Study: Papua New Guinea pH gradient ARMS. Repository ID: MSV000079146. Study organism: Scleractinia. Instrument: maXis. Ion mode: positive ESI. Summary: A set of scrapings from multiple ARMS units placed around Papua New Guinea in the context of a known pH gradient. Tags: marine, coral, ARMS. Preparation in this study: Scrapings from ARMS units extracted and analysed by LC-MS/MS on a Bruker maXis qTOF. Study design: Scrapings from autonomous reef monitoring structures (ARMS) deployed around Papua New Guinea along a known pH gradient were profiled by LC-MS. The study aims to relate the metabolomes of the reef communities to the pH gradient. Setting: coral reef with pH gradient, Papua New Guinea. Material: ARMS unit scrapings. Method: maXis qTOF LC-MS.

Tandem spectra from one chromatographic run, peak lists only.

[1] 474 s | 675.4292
BEGIN PEAKS
653.470=0.15
605.375=0.12
605.140=0.16
569.442=0.11
569.429=0.14
569.288=0.14
550.494=0.14
550.428=0.13
539.169=0.13
525.280=0.13
454.172=0.14
435.299=0.12
421.177=0.12
398.897=0.19
389.167=0.14
377.188=0.13
373.202=0.12
371.221=0.12
368.190=0.13
350.216=0.35
349.212=1.00
345.245=0.14
344.196=0.25
321.156=0.14
317.167=0.12
304.244=0.14
291.015=0.13
226.951=0.14
212.904=0.14
203.160=0.15
200.949=0.13
194.078=0.16
184.104=0.15
149.094=0.15
148.014=0.11
95.087=0.12
END PEAKS

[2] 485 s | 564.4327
BEGIN PEAKS
564.437=0.14
562.893=0.30
562.534=0.09
562.372=0.22
547.419=0.10
545.419=0.14
505.418=0.08
502.327=0.09
491.308=0.19
489.325=0.24
488.313=0.08
481.350=0.17
466.390=0.17
443.353=0.19
423.388=0.16
347.299=0.20
325.212=0.17
310.913=0.08
294.949=0.12
273.098=0.19
264.902=0.10
249.151=0.18
227.953=0.14
226.952=1.00
226.882=0.12
218.922=0.16
198.062=0.29
197.072=0.22
184.073=0.24
158.966=0.46
155.010=0.23
123.114=0.27
104.104=0.36
90.978=0.17
END PEAKS

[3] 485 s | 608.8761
BEGIN PEAKS
607.324=0.10
606.407=0.13
605.491=0.11
588.472=0.15
577.105=0.10
567.355=0.19
563.252=0.13
551.240=0.10
548.332=0.11
544.383=0.10
540.869=0.24
540.369=0.19
485.156=0.15
460.837=0.10
449.175=0.13
444.858=0.10
432.396=0.10
412.901=0.13
408.919=0.14
362.930=0.15
356.900=0.13
336.934=0.13
325.284=0.14
313.215=0.17
310.906=0.10
309.199=0.12
294.933=0.16
288.906=0.10
258.150=0.14
258.114=0.13
226.948=0.13
208.860=0.12
200.948=0.44
185.074=0.17
184.072=1.00
141.992=0.12
END PEAKS

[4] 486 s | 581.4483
BEGIN PEAKS
579.446=0.05
579.383=0.06
579.345=0.07
565.328=0.06
562.436=0.08
555.116=0.05
547.266=0.07
449.189=0.06
445.165=0.06
443.167=0.15
406.854=0.06
391.230=0.06
353.166=0.07
316.203=0.05
315.244=0.07
314.211=0.15
313.212=1.00
310.925=0.06
288.910=0.05
263.133=0.07
258.108=0.05
243.952=0.08
242.924=0.07
242.038=0.05
239.182=0.06
226.964=0.11
226.953=0.05
226.947=0.06
220.938=0.08
217.082=0.06
213.159=0.05
201.952=0.05
184.076=0.16
183.116=0.06
158.964=0.07
104.111=0.08
END PEAKS

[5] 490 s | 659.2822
BEGIN PEAKS
659.291=1.00
653.060=0.05
651.642=0.05
609.724=0.04
582.760=0.04
564.817=0.05
559.343=0.04
547.862=0.04
544.545=0.04
543.352=0.04
537.177=0.07
524.170=0.04
523.173=0.13
516.503=0.04
513.856=0.04
496.327=0.08
465.222=0.05
456.179=0.04
432.888=0.06
415.205=0.07
375.237=0.05
357.137=0.07
351.272=0.06
346.169=0.05
345.200=0.07
291.225=0.03
275.157=0.05
262.919=0.05
254.244=0.04
247.126=0.04
243.945=0.07
226.949=0.07
200.952=0.06
180.075=0.07
158.952=0.04
104.104=0.07
END PEAKS

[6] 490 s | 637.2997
BEGIN PEAKS
637.308=0.41
635.401=0.12
583.240=0.16
582.250=0.23
582.131=0.11
581.322=0.13
581.242=1.00
564.216=0.10
545.121=0.12
543.324=0.09
535.356=0.17
527.175=0.11
526.173=0.15
525.178=0.26
503.134=0.11
499.418=0.10
478.320=0.11
469.102=0.10
435.190=0.13
431.924=0.11
393.082=0.26
375.230=0.11
365.239=0.09
364.227=0.13
351.221=0.10
338.250=0.11
338.016=0.11
262.959=0.09
239.049=0.13
237.109=0.11
226.950=0.44
158.960=0.15
151.041=0.12
149.139=0.11
147.122=0.10
123.117=0.09
END PEAKS

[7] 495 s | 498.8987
BEGIN PEAKS
497.324=0.30
497.280=0.12
497.250=0.10
496.379=0.09
496.342=0.15
496.263=0.09
476.912=0.15
464.258=0.08
457.329=0.09
454.927=0.13
441.336=0.13
437.843=0.12
431.173=0.12
417.188=0.09
416.246=0.13
400.887=0.10
395.261=0.07
371.156=0.11
363.243=0.11
362.929=0.06
356.958=0.11
343.089=0.08
311.159=0.10
296.953=0.06
294.940=0.21
292.909=0.07
254.096=0.11
227.945=0.13
226.951=1.00
212.161=0.15
175.949=0.12
158.962=0.21
104.108=0.09
END PEAKS

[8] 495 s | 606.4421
BEGIN PEAKS
606.447=0.34
591.252=0.08
589.439=0.09
571.354=0.13
549.093=0.12
538.405=0.08
535.330=0.10
531.253=0.13
521.396=0.10
505.884=0.11
504.301=0.08
475.179=0.11
473.165=0.15
453.010=0.10
423.360=0.11
405.182=0.13
392.878=0.08
365.076=0.12
333.276=0.13
302.209=0.08
265.959=0.09
262.928=0.13
259.114=0.11
235.124=0.16
230.932=0.08
224.040=0.10
201.972=0.09
200.953=0.46
185.078=0.11
184.071=1.00
158.959=0.13
148.955=0.13
124.996=0.11
104.108=0.53
104.086=0.14
96.957=0.13
END PEAKS

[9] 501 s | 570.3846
BEGIN PEAKS
556.025=0.09
530.378=0.07
529.354=0.12
528.462=0.08
528.351=0.28
527.349=1.00
523.377=0.06
515.313=0.06
510.331=0.12
509.334=0.08
486.318=0.09
449.386=0.08
406.339=0.06
393.252=0.07
371.292=0.09
367.883=0.08
327.214=0.10
307.193=0.06
301.216=0.06
300.919=0.06
289.160=0.07
288.916=0.08
263.924=0.06
233.096=0.06
227.959=0.09
226.953=0.17
220.027=0.09
204.921=0.06
200.951=0.09
196.977=0.07
195.002=0.06
177.998=0.08
176.991=0.46
158.965=0.09
146.998=0.09
120.964=0.11
END PEAKS

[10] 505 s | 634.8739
BEGIN PEAKS
632.453=0.13
631.394=0.12
616.459=0.13
599.164=0.12
596.395=0.13
566.296=0.11
543.309=0.16
514.874=0.11
450.390=0.11
445.869=0.13
445.348=0.14
438.208=0.12
437.188=0.15
428.884=0.12
395.219=0.14
394.293=0.14
369.193=0.13
362.928=0.43
351.215=0.14
336.930=0.11
335.127=0.11
329.229=0.13
328.228=0.35
327.228=0.12
326.990=0.11
295.875=0.15
284.975=0.17
278.886=0.19
271.101=0.12
253.140=0.14
226.952=1.00
216.932=0.11
195.004=0.12
184.074=0.33
163.943=0.12
104.109=0.36
END PEAKS

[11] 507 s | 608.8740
BEGIN PEAKS
606.451=0.11
606.407=0.12
582.150=0.13
554.197=0.10
553.358=0.16
541.313=0.11
526.182=0.11
502.862=0.12
474.883=0.14
424.393=0.26
423.368=0.12
398.892=0.12
381.299=0.11
369.106=0.12
364.924=0.14
350.359=0.13
349.347=0.12
344.276=0.13
336.937=0.10
326.268=0.14
307.162=0.15
304.913=0.14
292.885=0.15
291.140=0.12
287.086=0.13
249.151=0.19
226.957=0.19
204.127=0.10
201.969=0.16
200.983=0.10
200.950=1.00
196.079=0.11
195.002=0.15
184.076=0.15
176.940=0.10
104.110=0.11
END PEAKS

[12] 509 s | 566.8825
BEGIN PEAKS
564.109=0.09
527.329=0.13
524.340=0.12
518.310=0.09
495.274=0.08
433.349=0.08
409.222=0.12
393.182=0.15
379.794=0.07
373.348=0.10
368.197=0.12
341.307=0.14
301.211=0.16
267.032=0.08
226.951=1.00
209.091=0.11
166.068=0.10
158.962=0.27
END PEAKS

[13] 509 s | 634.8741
BEGIN PEAKS
632.561=0.13
632.506=0.12
632.426=0.12
631.446=0.17
591.349=0.11
572.444=0.12
571.502=0.11
487.430=0.14
461.244=0.09
455.233=0.13
431.888=0.14
430.933=0.20
430.906=0.12
428.264=0.12
421.336=0.13
395.906=0.14
372.883=0.15
363.227=0.10
362.935=0.26
361.745=0.10
340.818=0.12
294.943=0.15
278.184=0.18
277.169=0.13
275.188=0.10
262.924=0.12
249.155=0.16
235.128=0.17
228.955=0.13
226.951=1.00
207.962=0.13
206.881=0.10
201.049=0.11
184.070=0.17
176.972=0.12
158.963=0.16
END PEAKS

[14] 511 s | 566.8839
BEGIN PEAKS
533.372=0.15
530.407=0.10
530.343=0.06
527.445=0.13
527.364=0.19
502.874=0.16
499.154=0.14
468.385=0.12
436.879=0.07
431.170=0.15
392.359=0.18
362.951=0.05
362.917=0.12
362.871=0.15
353.328=0.16
336.180=0.09
324.134=0.09
262.941=0.12
239.146=0.11
228.956=0.10
227.951=0.17
227.780=0.08
226.952=1.00
220.938=0.19
211.105=0.20
208.893=0.18
158.963=0.98
125.001=0.14
END PEAKS

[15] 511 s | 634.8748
BEGIN PEAKS
631.522=0.04
631.477=0.06
631.412=0.07
589.354=0.08
573.413=0.05
518.285=0.06
507.867=0.07
501.318=0.06
484.208=0.07
480.235=0.07
465.688=0.04
446.382=0.08
434.877=0.08
413.875=0.07
379.194=0.07
362.909=0.03
351.225=0.07
347.186=0.09
317.047=0.13
303.287=0.08
294.933=0.09
292.900=0.05
288.927=0.10
283.159=0.06
277.138=0.10
274.166=0.09
249.253=0.09
246.921=0.10
228.953=0.08
227.948=0.09
226.953=1.00
200.956=0.13
170.099=0.07
158.963=0.10
END PEAKS

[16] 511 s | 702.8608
BEGIN PEAKS
699.439=0.14
635.364=0.11
635.299=0.08
634.360=0.15
599.895=0.13
598.394=0.15
586.502=0.08
572.880=0.19
572.841=0.11
561.768=0.05
558.801=0.06
550.841=0.06
542.294=0.06
520.871=0.07
502.883=0.14
415.029=0.13
381.297=0.19
363.930=0.24
362.935=0.14
343.134=0.13
343.104=0.16
336.935=0.15
324.206=0.19
304.911=0.14
296.868=0.18
294.956=0.17
294.942=0.09
294.933=0.12
288.915=0.17
261.111=0.11
243.959=0.15
228.961=0.15
227.108=0.05
226.953=1.00
216.934=0.18
END PEAKS

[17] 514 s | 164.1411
BEGIN PEAKS
150.124=0.44
149.118=0.32
147.080=0.17
147.058=0.20
136.108=0.15
135.103=1.00
134.095=0.50
120.082=0.17
119.064=0.17
106.905=0.15
104.048=0.23
93.056=0.18
END PEAKS

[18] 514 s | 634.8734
BEGIN PEAKS
624.861=0.12
596.349=0.08
577.369=0.10
574.312=0.11
573.340=0.13
554.352=0.17
551.301=0.09
543.284=0.10
497.256=0.18
449.324=0.13
433.221=0.12
428.244=0.12
396.243=0.14
362.917=0.17
362.776=0.12
362.185=0.12
359.924=0.19
354.234=0.12
347.290=0.17
336.920=0.11
323.171=0.21
315.228=0.16
298.021=0.09
294.964=0.18
294.923=0.13
294.892=0.18
265.957=0.11
249.156=0.14
226.949=1.00
222.088=0.11
200.957=0.16
195.092=0.12
184.073=0.09
176.976=0.14
159.958=0.13
158.963=0.21
END PEAKS

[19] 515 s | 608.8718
BEGIN PEAKS
607.320=0.06
590.348=0.06
569.596=0.04
569.411=0.06
569.352=0.27
569.283=0.11
553.365=0.10
471.383=0.08
446.898=0.10
430.909=0.09
423.382=0.16
408.893=0.07
408.233=0.11
406.835=0.12
403.250=0.08
400.872=0.07
381.293=0.09
379.922=0.06
378.907=0.08
362.917=0.11
340.367=0.11
338.929=0.08
336.921=0.36
314.928=0.10
288.922=0.11
268.931=0.19
265.091=0.09
263.128=0.09
249.162=0.08
242.928=0.11
226.948=0.26
201.954=0.11
200.950=1.00
192.966=0.12
157.007=0.13
END PEAKS

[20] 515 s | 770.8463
BEGIN PEAKS
767.495=0.11
726.805=0.12
725.835=0.10
685.475=0.15
656.351=0.16
634.374=0.08
624.851=0.11
574.322=0.14
500.960=0.12
499.905=0.10
498.878=0.14
488.895=0.10
464.237=0.11
432.907=0.13
430.910=0.16
427.265=0.14
426.331=0.09
404.926=0.13
391.267=0.10
385.226=0.11
365.252=0.11
363.934=0.26
362.919=0.43
349.221=0.12
336.935=0.17
326.896=0.15
301.927=0.09
296.868=0.15
294.941=0.11
240.105=0.16
226.948=1.00
184.067=0.11
183.112=0.13
161.048=0.08
158.961=0.25
133.097=0.14
END PEAKS

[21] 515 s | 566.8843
BEGIN PEAKS
565.274=0.15
563.348=0.16
534.254=0.13
527.348=0.25
505.272=0.08
501.397=0.08
421.897=0.14
395.261=0.12
385.877=0.06
323.136=0.10
303.187=0.11
288.918=0.13
259.926=0.17
253.168=0.14
227.955=0.22
226.949=1.00
224.208=0.11
211.143=0.14
205.083=0.10
200.953=0.16
160.158=0.05
158.960=0.79
90.975=0.16
END PEAKS

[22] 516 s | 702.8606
BEGIN PEAKS
700.464=0.11
668.835=0.08
668.568=0.08
663.811=0.15
636.381=0.09
635.377=0.08
635.327=0.05
634.387=0.17
618.445=0.08
611.147=0.12
599.874=0.08
593.660=0.10
592.395=0.05
573.860=0.07
531.080=0.08
514.868=0.10
502.868=0.10
496.351=0.13
489.207=0.10
483.283=0.08
454.223=0.10
437.178=0.10
430.917=0.11
411.876=0.09
385.230=0.11
364.925=0.12
362.926=0.25
351.165=0.14
347.175=0.07
294.932=0.16
294.879=0.13
288.915=0.09
226.951=1.00
158.963=0.13
END PEAKS

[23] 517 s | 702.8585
BEGIN PEAKS
699.386=0.08
636.900=0.07
636.383=0.08
635.390=0.13
634.416=0.11
632.413=0.09
608.853=0.13
566.869=0.08
499.008=0.10
498.466=0.06
497.981=0.08
490.209=0.11
472.828=0.11
452.331=0.08
430.915=0.25
409.744=0.07
392.111=0.15
386.249=0.09
381.298=0.10
371.265=0.10
371.203=0.09
368.883=0.18
362.924=0.27
349.207=0.12
308.051=0.07
295.940=0.14
295.232=0.10
294.932=0.14
273.186=0.18
269.112=0.09
267.154=0.20
228.956=0.16
226.950=1.00
200.955=0.18
192.149=0.09
158.965=0.13
END PEAKS

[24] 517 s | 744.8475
BEGIN PEAKS
742.390=0.12
741.415=0.11
741.377=0.10
740.402=0.12
677.403=0.13
676.792=0.16
610.888=0.10
608.996=0.15
605.886=0.10
582.893=0.15
575.932=0.10
541.900=0.11
540.892=0.14
498.919=0.11
483.871=0.13
473.027=0.16
472.980=0.11
472.905=0.27
469.894=0.09
463.390=0.10
446.327=0.09
430.914=0.21
412.474=0.10
404.917=0.26
401.937=0.09
387.878=0.08
387.243=0.26
386.240=0.19
385.231=1.00
383.158=0.10
381.286=0.10
336.928=0.22
332.287=0.10
265.961=0.18
226.953=0.29
158.959=0.20
END PEAKS

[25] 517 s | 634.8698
BEGIN PEAKS
631.442=0.09
613.488=0.09
577.337=0.06
576.859=0.05
576.342=0.08
575.316=0.07
573.343=0.11
543.285=0.08
529.317=0.05
499.835=0.08
475.224=0.08
462.876=0.09
451.379=0.06
449.395=0.08
424.375=0.10
406.298=0.11
392.174=0.05
381.310=0.05
362.922=0.06
332.102=0.08
294.942=0.07
263.126=0.07
243.923=0.05
228.954=0.08
227.757=0.06
226.949=1.00
226.009=0.06
211.155=0.05
185.076=0.08
184.071=0.13
163.014=0.09
158.962=0.16
156.928=0.07
133.026=0.10
121.100=0.11
104.109=0.08
END PEAKS

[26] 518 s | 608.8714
BEGIN PEAKS
606.458=0.13
605.400=0.16
569.369=0.09
516.863=0.14
489.301=0.12
484.278=0.13
450.862=0.07
423.409=0.14
415.346=0.16
411.150=0.10
407.189=0.13
378.919=0.09
336.922=0.10
334.933=0.09
310.904=0.16
270.970=0.14
265.977=0.13
251.099=0.20
249.188=0.17
249.157=0.40
230.928=0.20
226.952=0.36
201.950=0.16
200.950=1.00
194.995=0.13
158.956=0.18
137.090=0.14
END PEAKS

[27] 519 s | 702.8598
BEGIN PEAKS
700.349=0.15
685.236=0.16
680.867=0.08
670.943=0.14
662.178=0.14
636.327=0.14
635.378=0.10
572.870=0.12
558.306=0.17
555.376=0.14
502.892=0.14
472.906=0.09
432.932=0.11
430.911=0.17
415.829=0.15
378.807=0.08
373.142=0.13
364.945=0.13
364.192=0.09
362.924=0.52
341.198=0.12
336.147=0.16
310.926=0.11
305.246=0.17
295.940=0.18
294.949=0.21
294.924=0.10
281.939=0.16
227.964=0.14
227.940=0.11
226.950=1.00
191.140=0.25
158.957=0.15
152.109=0.20
106.951=0.14
90.977=0.08
END PEAKS

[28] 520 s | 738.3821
BEGIN PEAKS
738.383=1.00
693.837=0.12
666.948=0.08
608.876=0.12
566.906=0.09
549.243=0.12
548.270=0.09
530.878=0.10
503.315=0.07
498.915=0.10
469.897=0.07
466.891=0.07
463.920=0.09
457.125=0.09
431.178=0.09
430.905=0.15
401.199=0.10
398.897=0.15
394.292=0.08
385.228=0.08
379.236=0.09
375.324=0.07
362.936=0.09
353.242=0.09
336.936=0.13
333.983=0.08
332.925=0.09
328.899=0.11
291.172=0.10
288.922=0.08
272.965=0.08
265.964=0.11
243.941=0.10
194.920=0.11
185.073=0.08
184.072=0.14
END PEAKS

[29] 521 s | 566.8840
BEGIN PEAKS
564.460=0.11
511.290=0.22
476.413=0.15
433.251=0.05
409.433=0.14
397.334=0.09
375.209=0.13
364.314=0.10
362.932=0.10
344.175=0.09
343.854=0.11
335.206=0.10
321.239=0.09
311.087=0.14
294.862=0.12
237.077=0.16
227.982=0.07
226.950=1.00
226.866=0.04
220.032=0.14
209.104=0.15
160.120=0.15
158.960=0.54
150.125=0.08
END PEAKS

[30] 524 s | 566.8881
BEGIN PEAKS
565.275=0.08
564.367=0.07
563.304=0.08
549.316=0.08
506.345=0.09
501.399=0.09
499.285=0.08
487.179=0.07
429.293=0.08
385.242=0.09
367.193=0.06
364.224=0.04
363.222=0.11
363.040=0.06
362.937=0.15
361.075=0.09
315.909=0.06
295.082=0.15
294.940=0.08
293.103=0.12
267.975=0.08
262.917=0.08
261.148=0.15
251.137=0.11
246.851=0.12
227.957=0.08
226.951=1.00
207.084=0.11
193.078=0.08
174.936=0.12
158.964=0.64
107.966=0.11
END PEAKS
